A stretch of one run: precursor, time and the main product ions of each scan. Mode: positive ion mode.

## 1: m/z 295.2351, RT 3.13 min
53.8970:27
58.9723:27
135.0773:25
153.0898:27
155.0719:39
159.0802:23
169.1233:34
179.0723:24
180.0909:24
199.0412:25
211.1354:34
219.0966:53
235.0936:100
235.1272:33
255.1218:24
279.1927:29
293.1362:55
293.1695:32

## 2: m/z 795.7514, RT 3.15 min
273.1376:31
327.1566:31
345.1617:32
353.1626:27
370.1768:28
375.2102:34
386.1968:28
403.2087:100
404.2224:39
407.1641:42
417.1560:38
417.2230:34
419.2319:34
553.2729:26
581.2534:28
737.4045:26
777.3926:29
793.4050:43

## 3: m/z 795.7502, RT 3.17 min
273.1487:41
383.1698:57
387.1724:41
407.1688:100
413.1850:44
417.2001:42
419.1656:44
421.1466:42
421.2199:42
431.1971:47
445.2129:50
449.1827:43
455.1773:46
523.2280:47
736.4192:43
738.3933:42
763.3989:44
793.4167:90

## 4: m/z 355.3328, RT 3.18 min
99.0070:61
109.1011:93
125.0587:65
135.0809:61
149.0974:94
151.0752:62
159.0788:61
183.1129:87
200.0783:100
212.0745:67
235.1365:59
265.1377:81
279.1184:86
279.1877:82
292.1490:69
305.1678:69
353.1545:97
353.1880:72

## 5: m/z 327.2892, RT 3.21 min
119.0849:65
149.0951:65
151.0759:50
157.0991:50
163.1111:54
175.1073:50
185.1274:38
191.0795:42
209.1322:54
235.1316:100
235.1701:38
243.0872:39
269.1104:86
271.1395:54
295.1603:64
301.1850:39
308.1313:40
325.1636:51

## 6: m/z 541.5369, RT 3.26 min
81.9512:27
133.0985:33
227.1112:27
261.1100:39
277.1022:25
281.1365:100
282.1376:41
317.0248:28
335.6833:30
339.6690:27
349.1559:37
376.1643:27
422.1725:36
433.2904:28
477.3161:40
489.1329:29
532.2706:25
539.2857:50

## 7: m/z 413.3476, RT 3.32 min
109.1018:10
135.0414:7
179.1057:10
213.1327:7
217.0525:8
231.1012:7
233.1556:7
241.1205:11
251.1254:10
260.0611:6
295.1155:9
309.1284:20
319.1232:7
333.1294:6
333.1733:8
337.0893:7
411.1606:11
411.2333:100

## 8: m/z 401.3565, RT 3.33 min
101.0608:16
149.0929:24
161.0932:32
163.1084:20
166.1335:17
188.0789:16
191.1469:20
213.1506:16
225.1326:17
247.0739:18
298.1357:16
315.1187:100
321.1667:18
322.1713:21
341.2082:17
365.1359:20
384.7151:16
399.2061:20

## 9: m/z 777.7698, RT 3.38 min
192.0734:63
315.1193:100
317.1447:53
358.1283:45
381.2109:43
383.2144:43
389.1998:51
397.2097:50
405.1870:61
431.2104:44
495.2551:46
625.2982:45
717.4311:54
719.4056:43
759.4280:43
760.4421:42
774.4023:46
775.3897:84

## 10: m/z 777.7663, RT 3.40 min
105.0685:39
149.0972:50
167.0711:48
249.1427:43
311.1297:43
315.1193:100
375.2048:40
399.1737:45
405.1847:54
417.2212:74
437.2173:51
449.1717:55
577.2057:38
623.3555:56
624.3488:46
717.4354:55
774.4021:38
775.3948:53

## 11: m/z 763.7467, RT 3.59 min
51.9098:30
161.0928:31
187.0757:34
209.1149:37
244.1121:31
273.1460:33
313.1741:33
341.1778:32
343.2097:36
344.1947:31
389.1915:40
417.2235:36
419.1645:33
609.3311:58
667.3300:45
703.4239:32
760.3747:35
761.4126:100

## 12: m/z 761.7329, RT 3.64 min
191.1032:26
273.1458:68
303.1550:30
339.1833:22
354.1297:22
359.1823:36
369.1671:23
369.2092:23
373.2002:22
385.1989:32
401.2253:25
416.2081:25
423.2159:23
429.1846:32
474.2497:23
481.2128:21
758.4117:21
759.4045:100

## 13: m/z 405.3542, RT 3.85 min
207.0583:14
219.0609:6
278.1451:11
279.1260:7
289.1122:7
301.1066:7
307.1529:6
315.1170:14
317.0979:20
318.0985:7
319.1480:7
331.1124:6
332.1205:19
333.1295:100
334.1338:18
387.1763:10
403.2078:8
403.2427:11

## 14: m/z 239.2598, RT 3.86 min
86.0100:8
111.0817:7
124.0016:9
131.0867:6
147.9478:6
151.0421:9
162.9000:8
162.9717:100
165.0736:7
166.0619:9
175.1449:6
180.9830:12
193.0149:7
194.0835:7
194.1223:6
225.0791:8
227.1107:10
233.0871:8

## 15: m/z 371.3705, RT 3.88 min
80.0669:51
110.1066:45
130.0771:52
135.0901:56
143.0824:47
145.0958:75
149.0924:47
171.1140:69
175.0633:47
178.0776:48
233.0871:51
285.1132:80
287.1237:100
295.0996:46
305.1794:48
321.1118:47
327.1543:55
339.2211:49

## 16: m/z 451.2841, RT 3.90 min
118.1299:72
123.0462:68
175.9279:71
183.0697:70
198.0231:68
217.0850:100
238.1697:77
298.1394:68
301.2086:71
310.1249:73
326.1196:68
344.1203:73
369.2104:70
381.1447:78
391.1862:83
418.2680:93
435.2484:77
449.2308:99

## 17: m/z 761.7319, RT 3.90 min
191.1001:20
192.1092:20
248.1382:21
273.1422:31
274.1530:20
279.1392:16
289.1375:24
355.1903:22
356.1930:21
417.2053:17
421.2002:28
431.1937:22
437.1952:48
438.2135:16
439.1970:19
453.2260:19
454.2206:19
759.4025:100

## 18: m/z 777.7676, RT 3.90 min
189.1284:39
247.1336:48
248.1363:50
273.1436:100
290.1459:42
299.1607:32
355.1930:77
363.2110:33
370.2130:31
381.2013:38
393.1999:32
396.2291:38
415.2322:38
437.1958:85
438.1984:33
455.2418:31
623.3323:35
775.3949:73

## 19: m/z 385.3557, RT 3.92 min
119.0834:16
133.1038:14
143.0871:18
145.0997:15
156.0399:21
169.0466:24
171.0686:14
188.0291:20
217.1172:17
276.1187:21
305.1344:17
308.9696:25
309.1660:49
316.1814:16
323.1600:17
325.1768:70
383.1879:22
383.2383:100

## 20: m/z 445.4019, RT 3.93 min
128.9854:43
150.1024:43
187.1559:50
233.1508:43
237.1818:45
264.1105:46
265.0621:57
269.1272:79
276.1220:43
297.1952:73
303.1131:48
303.1616:45
337.1826:45
343.1505:100
363.1388:43
376.6863:43
424.7103:43
443.2375:77

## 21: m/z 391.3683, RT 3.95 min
137.0586:11
149.0925:19
159.0852:9
161.0969:14
163.1161:11
173.0944:9
213.1307:12
215.1428:9
245.1107:20
247.1233:11
255.1699:11
271.1700:9
285.1088:9
301.1829:16
360.1159:9
389.1232:11
389.1521:9
389.2283:100

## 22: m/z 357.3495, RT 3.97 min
95.0846:7
109.1007:7
147.0825:6
155.0822:5
161.0933:6
183.1131:6
189.0908:6
212.1559:8
215.1045:6
277.1313:5
277.1549:5
295.1660:5
299.1640:6
299.1976:10
313.1705:7
313.2146:5
337.1800:7
355.1872:100

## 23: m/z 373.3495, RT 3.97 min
119.0834:41
147.0752:46
150.0828:28
167.0570:28
176.9931:26
204.0693:25
213.0374:29
217.0878:25
247.1241:34
256.1100:31
273.1443:29
287.1919:25
294.1294:25
299.2003:26
331.1842:34
365.2273:30
371.2174:100
371.2758:30

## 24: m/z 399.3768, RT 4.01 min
54.9302:64
95.0845:72
109.0969:67
122.1032:67
131.0842:65
157.0135:100
159.0103:67
159.0824:67
206.1266:100
211.1189:74
236.1072:69
239.1254:70
254.0949:65
255.0823:68
359.2171:84
364.2162:74
385.0898:69
397.2029:90

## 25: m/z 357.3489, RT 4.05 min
91.0610:11
109.1006:29
136.0306:11
145.1053:13
149.1335:11
158.0775:11
163.1259:11
181.0986:11
183.0318:11
184.2075:11
189.0908:13
211.1103:13
243.1603:11
295.1744:11
299.1956:12
301.1841:11
355.1860:100
355.2358:13

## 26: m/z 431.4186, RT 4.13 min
106.0701:11
119.0830:11
173.1380:10
179.9752:11
249.1167:9
276.9813:10
319.1238:11
330.2530:9
344.1884:12
351.1830:10
355.1876:100
355.2495:11
356.1892:20
357.1997:13
359.2649:10
406.1868:10
410.2756:9
429.2189:15

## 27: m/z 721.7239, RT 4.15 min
109.1024:8
137.0954:9
149.0934:9
231.1019:9
276.1808:7
281.1319:7
329.0793:7
373.1982:100
374.2011:28
375.2052:13
383.2409:7
384.2501:6
387.2134:12
629.3862:8
630.4080:8
662.4080:7
685.3677:7
719.4036:13

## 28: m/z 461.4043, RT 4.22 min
315.1195:100
316.1223:28
317.1272:4
359.1450:8
421.2340:4
443.2007:14
444.2083:7
459.1955:5
459.2375:9

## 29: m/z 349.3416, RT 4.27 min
121.1027:78
129.0505:65
132.0882:67
143.0782:64
179.0713:67
191.1402:83
197.1299:72
223.1121:67
229.1866:97
245.1626:90
282.1248:68
299.2111:65
301.2108:72
307.1313:81
335.1783:69
344.2001:65
347.2209:100
347.2784:71

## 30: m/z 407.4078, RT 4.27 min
109.1014:11
169.0335:11
185.0911:11
238.1199:16
278.1454:16
301.1141:13
308.1595:18
319.1497:100
320.1567:20
331.1586:31
331.1829:11
337.6675:11
367.7058:12
389.2257:16
390.2348:24
405.1843:20
405.2201:22
405.2542:15

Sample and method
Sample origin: Cyanobacteria
Instrument: maXis
Preparation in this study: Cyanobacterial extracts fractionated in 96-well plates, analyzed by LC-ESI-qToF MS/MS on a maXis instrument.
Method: LC-ESI-qToF MS/MS, maXis
Title: Cyanobacteria
